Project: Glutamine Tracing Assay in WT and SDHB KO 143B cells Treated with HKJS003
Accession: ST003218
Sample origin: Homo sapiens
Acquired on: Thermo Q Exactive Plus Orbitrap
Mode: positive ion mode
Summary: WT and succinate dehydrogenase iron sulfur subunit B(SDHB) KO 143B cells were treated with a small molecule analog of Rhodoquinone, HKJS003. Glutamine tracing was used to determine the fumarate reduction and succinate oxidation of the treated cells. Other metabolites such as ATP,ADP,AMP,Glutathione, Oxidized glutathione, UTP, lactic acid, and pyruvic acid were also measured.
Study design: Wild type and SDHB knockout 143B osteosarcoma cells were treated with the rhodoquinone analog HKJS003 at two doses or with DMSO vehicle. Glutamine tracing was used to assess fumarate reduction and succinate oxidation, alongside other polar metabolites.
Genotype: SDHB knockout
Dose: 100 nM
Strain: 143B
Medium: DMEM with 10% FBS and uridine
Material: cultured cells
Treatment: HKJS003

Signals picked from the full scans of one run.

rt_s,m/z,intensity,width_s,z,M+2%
246,705.588,3.1e4,16,-,-
246,150.092,2.9e4,19,-,-
248,184.073,3.5e4,16,-,-
248,533.443,3.2e4,60,-,-
248,398.174,3.0e4,18,-,-
248,78.956,2.8e4,45,-,-
249,72.081,2.9e5,22,-,-
249,269.161,8.2e4,31,-,-
249,85.029,7.1e4,26,-,-
249,302.305,3.5e4,36,-,-
249,351.330,2.7e4,15,-,-
251,118.091,3.9e4,10,-,-
251,123.081,2.5e4,20,-,-
252,380.337,4.9e4,140,-,-
254,101.116,3.1e4,33,-,-
254,147.055,3.0e4,12,-,-
254,678.478,2.9e4,18,-,-
255,114.067,4.7e5,28,-,-
255,137.046,2.1e5,15,-,-
255,251.078,2.0e5,13,-,-
255,269.101,9.8e4,16,-,-
255,273.059,7.3e4,15,-,-
255,157.097,6.0e4,42,-,-
255,325.179,5.2e4,17,-,-
255,310.216,3.3e4,15,-,-
255,282.054,2.8e4,9,-,-
255,84.045,2.6e4,25,-,-
255,148.043,2.6e4,16,-,-
257,266.080,1.1e5,17,-,-
257,271.095,9.3e4,15,-,-
257,489.213,5.0e4,10,-,-
257,94.046,4.3e4,29,-,-
257,296.135,3.9e4,6,-,-
257,149.060,3.4e4,28,-,-
257,234.185,3.0e4,13,-,-
257,272.092,2.8e4,10,-,-
257,363.310,2.5e4,9,-,-
258,246.094,7.6e4,16,-,-
258,236.060,2.6e4,19,-,-
258,306.300,2.5e4,17,-,-
